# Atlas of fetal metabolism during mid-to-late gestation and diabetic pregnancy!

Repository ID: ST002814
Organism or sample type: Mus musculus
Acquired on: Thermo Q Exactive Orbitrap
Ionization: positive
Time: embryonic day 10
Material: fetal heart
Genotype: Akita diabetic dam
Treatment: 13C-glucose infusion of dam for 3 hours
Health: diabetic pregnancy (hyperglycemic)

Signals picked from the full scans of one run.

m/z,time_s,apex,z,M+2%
421.2015,1598,4.5e3,-,-
212.0747,1612,6.3e3,-,-
171.1208,1616,7.9e3,-,-
212.0637,1619,2.4e4,-,-
212.0608,1629,3.4e4,-,-
212.1811,1629,9.3e3,-,-
212.0148,1633,2.9e4,-,-
212.1363,1633,1.2e4,-,-
194.1546,1633,5.7e3,-,-
216.2327,1637,9.7e3,-,-
212.1782,1644,3.2e4,-,-
91.0550,1654,5.6e3,-,-
212.0652,1657,1.7e4,-,-
131.1629,1661,4.5e3,-,-
338.8848,1664,4.5e3,-,-
